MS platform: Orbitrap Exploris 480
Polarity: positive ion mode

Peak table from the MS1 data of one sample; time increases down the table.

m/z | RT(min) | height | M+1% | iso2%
455.277 | 0.68 | 3.4e4 | - | -
467.350 | 0.68 | 3.1e4 | - | -
491.444 | 0.68 | 3.1e4 | - | -
491.482 | 0.68 | 3.0e4 | 76 | -
482.528 | 0.68 | 2.9e4 | - | -
490.388 | 0.68 | 2.8e4 | - | -
462.930 | 0.68 | 2.4e4 | - | -
467.298 | 0.68 | 2.4e4 | - | -
493.883 | 0.68 | 2.1e4 | 75 | -
461.319 | 0.68 | 2.1e4 | - | -
461.231 | 0.68 | 1.9e4 | - | -
496.289 | 0.68 | 1.8e4 | - | -
466.427 | 0.68 | 1.8e4 | - | -
456.403 | 0.68 | 1.8e4 | - | -
454.426 | 0.68 | 1.6e4 | - | -
461.136 | 0.68 | 1.5e4 | - | -
495.977 | 0.69 | 9.4e4 | - | -
463.448 | 0.69 | 9.2e4 | 42 | -
464.355 | 0.69 | 7.1e4 | - | -
496.343 | 0.69 | 6.9e4 | - | -
450.665 | 0.69 | 6.4e4 | - | -
475.376 | 0.69 | 5.0e4 | - | -
461.395 | 0.69 | 4.9e4 | - | -
497.340 | 0.69 | 4.4e4 | - | -
453.336 | 0.69 | 4.4e4 | - | -
495.533 | 0.69 | 3.8e4 | - | -
458.472 | 0.69 | 3.6e4 | - | -
451.381 | 0.69 | 3.6e4 | - | -
483.344 | 0.69 | 3.4e4 | - | -
491.282 | 0.69 | 3.4e4 | - | -
458.624 | 0.69 | 3.2e4 | - | -
489.392 | 0.69 | 3.0e4 | - | -
465.952 | 0.69 | 2.7e4 | - | -
462.301 | 0.69 | 2.6e4 | - | -
485.914 | 0.69 | 2.4e4 | - | -
460.341 | 0.69 | 2.1e4 | - | -
493.982 | 0.69 | 1.9e4 | - | -
454.463 | 0.69 | 1.8e4 | - | -
482.493 | 0.69 | 1.7e4 | - | -
499.427 | 0.69 | 1.7e4 | - | -
452.336 | 0.69 | 1.6e4 | - | -
467.332 | 0.69 | 1.5e4 | - | -
536.504 | 0.72 | 8.2e4 | - | -
502.424 | 0.72 | 7.4e4 | - | -
541.313 | 0.72 | 6.9e4 | - | -
521.381 | 0.72 | 6.8e4 | - | -
547.933 | 0.72 | 6.2e4 | - | -
501.427 | 0.72 | 6.0e4 | - | -
501.303 | 0.72 | 5.7e4 | - | -
519.869 | 0.72 | 5.6e4 | - | -
501.282 | 0.72 | 5.5e4 | - | -
538.467 | 0.72 | 5.5e4 | - | -
518.606 | 0.72 | 5.4e4 | - | -
520.401 | 0.72 | 5.3e4 | - | -
542.390 | 0.72 | 3.3e4 | - | -
523.418 | 0.74 | 9.5e4 | - | -
515.391 | 0.74 | 7.7e4 | - | -
506.891 | 0.74 | 5.7e4 | - | -
526.594 | 0.74 | 5.5e4 | - | -
548.056 | 0.74 | 5.2e4 | - | -
517.910 | 0.74 | 4.9e4 | - | -
515.241 | 0.74 | 4.4e4 | - | -
544.617 | 0.74 | 4.4e4 | - | -
515.945 | 0.74 | 4.3e4 | - | -
537.285 | 0.74 | 4.3e4 | - | -
517.046 | 0.74 | 4.2e4 | - | -
513.376 | 0.74 | 3.6e4 | - | -
545.168 | 0.74 | 3.0e4 | - | -
526.519 | 0.75 | 1.0e5 | 40 | -
500.379 | 0.75 | 8.8e4 | - | -
519.979 | 0.75 | 7.4e4 | - | -
515.008 | 0.75 | 6.3e4 | - | -
505.314 | 0.75 | 6.3e4 | - | -
526.292 | 0.75 | 6.1e4 | - | -
514.585 | 0.75 | 5.1e4 | - | -
546.962 | 0.75 | 5.1e4 | - | -
500.451 | 0.75 | 4.2e4 | - | -
530.413 | 0.75 | 4.0e4 | - | -
501.853 | 0.75 | 3.8e4 | - | -
518.581 | 0.75 | 3.7e4 | - | -
510.378 | 0.75 | 3.5e4 | - | -
546.529 | 0.76 | 1.1e5 | - | -
539.392 | 0.76 | 1.1e5 | - | -
546.498 | 0.76 | 9.3e4 | - | -
502.632 | 0.76 | 8.3e4 | - | -
545.576 | 0.76 | 8.3e4 | - | -
510.620 | 0.76 | 6.5e4 | - | -
534.487 | 0.76 | 5.6e4 | - | -
522.379 | 0.76 | 5.4e4 | - | -
506.528 | 0.76 | 5.2e4 | - | -
537.264 | 0.76 | 5.1e4 | - | -
502.607 | 0.76 | 4.6e4 | - | -
510.436 | 0.76 | 4.1e4 | - | -
529.921 | 0.76 | 4.0e4 | - | -
512.539 | 0.76 | 4.0e4 | - | -
531.909 | 0.76 | 3.5e4 | - | -
538.199 | 0.76 | 3.3e4 | - | -
541.215 | 0.77 | 8.5e4 | - | -
521.941 | 0.77 | 7.5e4 | - | -
532.239 | 0.77 | 7.4e4 | - | -
540.598 | 0.77 | 7.2e4 | - | -
545.258 | 0.77 | 7.0e4 | - | -
519.314 | 0.77 | 6.9e4 | - | -
536.434 | 0.77 | 6.8e4 | - | -
509.883 | 0.77 | 6.4e4 | - | -
537.950 | 0.77 | 6.3e4 | - | -
548.235 | 0.77 | 5.8e4 | - | -
504.405 | 0.77 | 5.7e4 | - | -
530.332 | 0.77 | 4.7e4 | - | -
548.434 | 0.77 | 4.2e4 | - | -
525.930 | 0.77 | 4.2e4 | - | -
514.316 | 0.77 | 4.0e4 | - | -
503.185 | 0.77 | 3.3e4 | - | -
532.890 | 0.78 | 9.3e4 | - | -
516.265 | 0.78 | 8.9e4 | - | -
544.543 | 0.78 | 7.1e4 | - | -
531.349 | 0.78 | 6.9e4 | - | -
549.339 | 0.78 | 6.3e4 | - | -
520.984 | 0.78 | 5.6e4 | - | -
518.460 | 0.78 | 5.5e4 | - | -
548.900 | 0.78 | 5.1e4 | - | -
541.288 | 0.78 | 3.6e4 | - | -
546.903 | 0.80 | 7.7e4 | - | -
518.420 | 0.80 | 7.0e4 | - | -
535.510 | 0.80 | 6.7e4 | - | -
506.384 | 0.80 | 5.6e4 | - | -
525.890 | 0.80 | 5.3e4 | - | -
543.904 | 0.80 | 5.0e4 | - | -
547.971 | 0.80 | 4.4e4 | - | -
519.292 | 0.80 | 4.4e4 | - | -
543.454 | 0.80 | 4.1e4 | - | -
516.510 | 0.80 | 4.0e4 | - | -
523.249 | 0.80 | 3.9e4 | - | -
522.488 | 0.80 | 3.9e4 | - | -
515.284 | 0.80 | 3.7e4 | - | -
533.416 | 0.81 | 1.1e5 | - | -
532.351 | 0.81 | 6.8e4 | - | -
509.361 | 0.81 | 6.6e4 | - | -
531.530 | 0.81 | 6.6e4 | - | -
524.331 | 0.81 | 6.0e4 | - | -
533.491 | 0.81 | 6.0e4 | - | -
509.253 | 0.81 | 5.8e4 | - | -
501.888 | 0.81 | 4.7e4 | - | -
549.521 | 0.81 | 4.5e4 | - | -
522.417 | 0.81 | 4.3e4 | - | -
532.582 | 0.81 | 4.1e4 | - | -
547.323 | 0.81 | 4.0e4 | - | -
543.131 | 0.81 | 3.9e4 | - | -
514.386 | 0.82 | 1.0e5 | - | -
535.307 | 0.82 | 9.7e4 | - | -
513.334 | 0.82 | 9.4e4 | - | -
548.363 | 0.82 | 9.0e4 | - | -
506.423 | 0.82 | 8.6e4 | - | -
535.452 | 0.82 | 7.6e4 | - | -
522.341 | 0.82 | 7.2e4 | - | -
545.906 | 0.82 | 6.7e4 | - | -
527.440 | 0.82 | 5.1e4 | - | -
502.257 | 0.82 | 4.7e4 | - | -
531.558 | 0.82 | 3.9e4 | - | -
543.540 | 0.82 | 3.9e4 | - | -
502.973 | 0.82 | 3.3e4 | - | -
536.261 | 0.82 | 3.1e4 | - | -
544.590 | 0.82 | 3.1e4 | - | -
514.417 | 0.83 | 1.0e5 | - | -
529.460 | 0.83 | 9.2e4 | - | -
512.246 | 0.83 | 9.2e4 | - | -
549.899 | 0.83 | 7.4e4 | - | -
534.558 | 0.83 | 6.9e4 | - | -
514.336 | 0.83 | 6.7e4 | - | -
534.035 | 0.83 | 6.3e4 | - | -
500.609 | 0.83 | 6.0e4 | - | -
534.598 | 0.83 | 5.9e4 | - | -
505.046 | 0.83 | 5.6e4 | - | -
502.086 | 0.83 | 4.9e4 | - | -
531.365 | 0.83 | 4.9e4 | - | -
515.334 | 0.83 | 4.3e4 | - | -
537.196 | 0.84 | 1.1e5 | - | -
519.402 | 0.84 | 1.1e5 | - | -
511.564 | 0.84 | 8.9e4 | - | -
511.466 | 0.84 | 8.1e4 | - | -
527.924 | 0.84 | 7.8e4 | - | -
524.452 | 0.84 | 7.7e4 | - | -
503.407 | 0.84 | 7.2e4 | - | -
503.444 | 0.84 | 5.7e4 | - | -
507.568 | 0.84 | 5.2e4 | - | -
534.416 | 0.84 | 4.6e4 | - | -
549.527 | 0.84 | 4.5e4 | - | -
520.544 | 0.84 | 4.0e4 | - | -
511.320 | 0.84 | 3.9e4 | - | -
509.041 | 0.84 | 3.8e4 | - | -
515.443 | 0.85 | 1.1e5 | - | -
506.338 | 0.85 | 9.3e4 | - | -
529.407 | 0.85 | 9.3e4 | - | -
530.383 | 0.85 | 8.4e4 | - | -
537.342 | 0.85 | 7.2e4 | - | -
540.885 | 0.85 | 6.2e4 | - | -
523.360 | 0.85 | 6.2e4 | - | -
544.332 | 0.85 | 5.7e4 | - | -
548.405 | 0.85 | 5.2e4 | - | -
536.452 | 0.85 | 5.2e4 | - | -
504.440 | 0.85 | 4.9e4 | - | -
542.567 | 0.85 | 4.6e4 | - | -
514.465 | 0.85 | 4.1e4 | - | -
505.204 | 0.85 | 3.4e4 | - | -
554.462 | 0.89 | 9.0e4 | - | -
563.541 | 0.89 | 8.9e4 | - | -
596.474 | 0.89 | 8.7e4 | - | -
580.561 | 0.89 | 6.0e4 | - | -
576.154 | 0.89 | 5.9e4 | - | -
565.625 | 0.89 | 4.4e4 | - | -
555.887 | 0.90 | 7.1e4 | - | -
593.361 | 0.90 | 6.5e4 | - | -
574.958 | 0.90 | 6.0e4 | - | -
564.608 | 0.91 | 1.1e5 | - | -
562.589 | 0.91 | 1.1e5 | - | -
593.453 | 0.91 | 1.1e5 | - | -
595.430 | 0.91 | 7.5e4 | - | -
598.529 | 0.91 | 7.2e4 | - | -
554.494 | 0.91 | 6.9e4 | - | -
564.537 | 0.91 | 5.7e4 | - | -
560.592 | 0.91 | 5.6e4 | - | -
564.424 | 0.91 | 5.3e4 | - | -
554.550 | 0.93 | 1.0e5 | - | -
579.871 | 0.93 | 9.7e4 | - | -
555.276 | 0.93 | 8.8e4 | - | -
576.540 | 0.93 | 6.1e4 | - | -
572.290 | 0.93 | 5.4e4 | - | -
589.824 | 0.94 | 1.1e5 | - | -
560.904 | 0.94 | 1.1e5 | - | -
586.538 | 0.94 | 1.0e5 | - | -
559.131 | 0.94 | 9.8e4 | - | -
586.845 | 0.94 | 8.9e4 | - | -
577.901 | 0.94 | 6.8e4 | - | -
592.844 | 0.94 | 6.7e4 | - | -
551.591 | 0.94 | 6.7e4 | - | -
559.897 | 0.94 | 5.6e4 | - | -
552.606 | 0.94 | 5.5e4 | - | -
570.493 | 0.94 | 5.1e4 | - | -
583.895 | 0.94 | 4.8e4 | - | -
554.426 | 0.94 | 3.4e4 | - | -
552.004 | 0.95 | 1.1e5 | - | -
564.357 | 0.95 | 7.3e4 | - | -
558.488 | 0.95 | 7.0e4 | - | -
583.858 | 0.95 | 5.7e4 | - | -
555.472 | 0.95 | 4.8e4 | - | -
551.919 | 0.95 | 4.3e4 | - | -
562.286 | 0.96 | 1.1e5 | 51 | -
564.380 | 0.96 | 1.1e5 | - | -
555.827 | 0.96 | 8.9e4 | - | -
582.581 | 0.96 | 6.2e4 | - | -
555.225 | 0.96 | 5.3e4 | - | -
570.385 | 0.96 | 4.3e4 | - | -
599.537 | 0.97 | 1.1e5 | - | -
585.524 | 0.97 | 1.1e5 | - | -
576.466 | 0.97 | 1.0e5 | - | -
582.554 | 0.97 | 8.1e4 | - | -
568.308 | 0.97 | 6.9e4 | - | -
574.356 | 0.97 | 5.8e4 | - | -
560.332 | 0.97 | 5.4e4 | - | -
582.529 | 0.99 | 1.1e5 | - | -
583.822 | 0.99 | 1.0e5 | - | -
569.291 | 0.99 | 8.5e4 | - | -
585.821 | 0.99 | 7.4e4 | - | -
592.390 | 0.99 | 6.0e4 | - | -
568.477 | 0.99 | 4.5e4 | - | -
574.534 | 1.00 | 1.1e5 | - | -
554.515 | 1.00 | 9.8e4 | - | -
567.510 | 1.00 | 9.2e4 | - | -
597.601 | 1.00 | 7.7e4 | - | -
572.383 | 1.00 | 6.2e4 | - | -
563.404 | 1.00 | 6.1e4 | - | -
575.104 | 1.00 | 6.0e4 | - | -
581.870 | 1.00 | 5.6e4 | - | -
583.239 | 1.00 | 5.4e4 | - | -
561.872 | 1.01 | 7.0e4 | - | -
579.495 | 1.01 | 6.1e4 | - | -
566.441 | 1.01 | 5.1e4 | - | -
570.457 | 1.02 | 8.8e4 | - | -
579.590 | 1.02 | 8.2e4 | - | -
560.132 | 1.02 | 5.6e4 | - | -
553.258 | 1.02 | 5.2e4 | - | -
565.067 | 1.02 | 4.5e4 | - | -
566.368 | 1.02 | 4.3e4 | - | -
626.482 | 1.06 | 4.3e4 | - | -
641.780 | 1.07 | 4.2e4 | - | -
615.455 | 1.07 | 3.9e4 | - | -
603.409 | 1.07 | 3.8e4 | - | -
612.914 | 1.07 | 3.4e4 | - | -
622.370 | 1.07 | 3.3e4 | - | -
629.879 | 1.07 | 3.2e4 | - | -
645.891 | 1.08 | 6.3e4 | - | -
624.236 | 1.08 | 4.5e4 | - | -
639.692 | 1.08 | 3.6e4 | - | -
610.840 | 1.08 | 3.1e4 | - | -
632.348 | 1.09 | 5.9e4 | - | -
609.324 | 1.09 | 4.9e4 | - | -
626.423 | 1.09 | 3.7e4 | - | -
625.446 | 1.09 | 3.6e4 | - | -
614.382 | 1.09 | 3.4e4 | - | -
632.144 | 1.09 | 3.0e4 | - | -
641.657 | 1.09 | 2.9e4 | - | -
637.865 | 1.10 | 7.0e4 | - | -
644.457 | 1.10 | 5.2e4 | - | -
641.935 | 1.10 | 4.9e4 | - | -
623.861 | 1.10 | 4.9e4 | - | -
620.471 | 1.10 | 4.0e4 | - | -
637.896 | 1.10 | 3.7e4 | - | -
600.435 | 1.10 | 3.4e4 | - | -
618.924 | 1.10 | 3.1e4 | - | -
611.609 | 1.10 | 2.8e4 | - | -
620.438 | 1.12 | 8.8e4 | - | -
635.569 | 1.12 | 7.7e4 | - | -
629.450 | 1.12 | 6.9e4 | - | -
621.534 | 1.12 | 6.4e4 | - | -
646.504 | 1.12 | 3.8e4 | - | -
609.899 | 1.12 | 3.8e4 | - | -
641.668 | 1.12 | 3.5e4 | - | -
604.908 | 1.12 | 3.4e4 | - | -
625.315 | 1.12 | 3.3e4 | - | -
633.428 | 1.12 | 3.0e4 | - | -
636.415 | 1.13 | 7.5e4 | - | -
647.518 | 1.13 | 6.8e4 | 56 | -
615.366 | 1.13 | 5.1e4 | - | -
630.376 | 1.13 | 4.9e4 | - | -
643.830 | 1.13 | 4.7e4 | - | -
610.371 | 1.13 | 4.4e4 | - | -
615.955 | 1.13 | 4.1e4 | - | -
615.540 | 1.13 | 3.9e4 | - | -
611.401 | 1.13 | 3.6e4 | - | -
633.147 | 1.13 | 3.4e4 | - | -
646.919 | 1.13 | 3.2e4 | - | -
613.363 | 1.14 | 4.8e4 | - | -
619.598 | 1.14 | 3.7e4 | - | -
637.557 | 1.14 | 3.7e4 | - | -
614.275 | 1.14 | 3.7e4 | - | -
646.842 | 1.15 | 6.4e4 | - | -
629.475 | 1.15 | 6.1e4 | - | -
614.531 | 1.15 | 4.8e4 | - | -
616.923 | 1.15 | 4.8e4 | - | -
618.132 | 1.15 | 3.7e4 | - | -
631.639 | 1.15 | 3.3e4 | - | -
627.237 | 1.15 | 3.2e4 | - | -
615.178 | 1.15 | 2.9e4 | - | -
642.567 | 1.16 | 6.6e4 | - | -
642.477 | 1.16 | 4.3e4 | - | -
643.907 | 1.16 | 4.2e4 | - | -
611.620 | 1.16 | 3.9e4 | - | -
623.951 | 1.16 | 3.7e4 | - | -
615.458 | 1.16 | 3.1e4 | - | -
637.417 | 1.18 | 4.4e4 | - | -
627.810 | 1.18 | 3.7e4 | - | -
610.670 | 1.18 | 3.4e4 | - | -
616.429 | 1.18 | 3.2e4 | - | -
633.969 | 1.19 | 3.7e4 | - | -
611.894 | 1.19 | 3.2e4 | - | -
610.965 | 1.19 | 3.1e4 | - | -
678.867 | 1.22 | 1.1e5 | - | -
664.316 | 1.22 | 9.5e4 | - | -
682.453 | 1.22 | 8.3e4 | - | -
652.833 | 1.23 | 1.1e5 | - | -
669.441 | 1.23 | 9.9e4 | - | -
699.604 | 1.23 | 7.8e4 | - | -
654.835 | 1.23 | 7.7e4 | - | -
690.261 | 1.23 | 7.2e4 | - | -
670.846 | 1.23 | 6.8e4 | - | -
661.193 | 1.23 | 5.8e4 | - | -
689.908 | 1.23 | 5.0e4 | - | -
653.378 | 1.23 | 4.0e4 | - | -
651.554 | 1.25 | 1.1e5 | - | -
652.465 | 1.25 | 1.1e5 | 45 | -
658.511 | 1.25 | 1.0e5 | - | -
671.360 | 1.25 | 1.0e5 | - | -
696.435 | 1.25 | 9.2e4 | - | -
650.615 | 1.25 | 8.3e4 | - | -
675.501 | 1.25 | 8.2e4 | - | -
658.374 | 1.25 | 7.6e4 | - | -
670.956 | 1.25 | 6.4e4 | - | -
660.573 | 1.25 | 6.2e4 | - | -
655.600 | 1.25 | 5.4e4 | - | -
666.721 | 1.25 | 5.2e4 | - | -
689.300 | 1.26 | 1.0e5 | - | -
695.459 | 1.26 | 9.3e4 | - | -
697.438 | 1.26 | 7.1e4 | - | -
664.876 | 1.26 | 7.0e4 | - | -
689.209 | 1.26 | 6.0e4 | - | -
668.883 | 1.26 | 5.6e4 | - | -
661.577 | 1.26 | 5.5e4 | - | -
650.914 | 1.26 | 5.3e4 | - | -
682.909 | 1.26 | 4.6e4 | - | -
677.607 | 1.27 | 9.2e4 | - | -
678.831 | 1.27 | 8.3e4 | - | -
662.466 | 1.27 | 7.4e4 | - | -
657.617 | 1.27 | 5.5e4 | - | -
675.467 | 1.27 | 5.3e4 | - | -
679.869 | 1.27 | 5.3e4 | - | -
660.664 | 1.27 | 5.2e4 | - | -
674.637 | 1.27 | 5.2e4 | - | -
674.539 | 1.27 | 5.1e4 | - | -
668.525 | 1.27 | 4.8e4 | - | -
671.495 | 1.28 | 1.0e5 | - | -
